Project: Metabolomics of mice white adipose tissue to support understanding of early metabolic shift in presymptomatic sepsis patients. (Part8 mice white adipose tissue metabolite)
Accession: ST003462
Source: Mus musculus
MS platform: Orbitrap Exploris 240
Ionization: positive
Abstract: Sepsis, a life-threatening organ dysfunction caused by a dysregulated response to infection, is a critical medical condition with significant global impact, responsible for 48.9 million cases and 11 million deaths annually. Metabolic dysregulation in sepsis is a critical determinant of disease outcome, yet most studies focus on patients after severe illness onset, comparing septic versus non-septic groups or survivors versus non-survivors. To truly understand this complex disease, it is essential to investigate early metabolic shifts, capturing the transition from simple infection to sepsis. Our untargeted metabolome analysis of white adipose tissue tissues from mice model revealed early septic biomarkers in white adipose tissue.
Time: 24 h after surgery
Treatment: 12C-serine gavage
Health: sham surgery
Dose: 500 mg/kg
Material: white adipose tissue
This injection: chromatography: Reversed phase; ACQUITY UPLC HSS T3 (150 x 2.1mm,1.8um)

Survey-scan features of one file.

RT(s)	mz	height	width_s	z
341	241.215	2.5e5	4	-
343	318.191	1.0e5	4	-
343	131.070	7.8e4	66	-
344	264.873	1.8e5	66	-
345	179.091	8.9e4	4	-
345	73.028	6.3e4	6	-
346	300.202	3.6e5	3	-
346	283.175	1.9e5	3	-
346	293.191	1.6e5	3	-
346	264.188	1.6e5	2	-
346	585.375	1.3e5	2	-
346	768.537	5.7e4	3	-
346	346.222	2.1e5	3	-
347	664.786	1.3e5	5	2
348	242.100	5.0e5	3	-
348	202.107	2.3e5	4	-
348	90.055	1.5e5	4	-
348	184.097	7.9e4	4	-
349	269.159	5.1e5	6	1
349	240.079	2.1e5	3	-
349	265.196	1.0e5	4	-
349	291.141	5.6e4	3	-
349	258.206	6.5e4	3	-
350	206.139	2.7e5	5	1
350	234.177	2.7e5	3	2
350	193.138	2.7e5	3	-
350	467.348	1.8e5	3	-
350	441.332	1.0e5	2	-
350	165.112	9.0e4	6	-
351	196.170	2.7e5	4	1
351	254.094	2.3e5	3	-
351	181.072	6.9e4	3	-
352	104.963	2.0e5	68	-
352	285.217	7.6e4	3	-
352	137.970	6.2e4	36	-
352	484.828	6.2e4	27	-
353	115.039	3.7e5	3	-
353	167.091	2.1e5	66	-
353	282.883	7.2e4	65	-
354	252.109	1.8e5	4	-
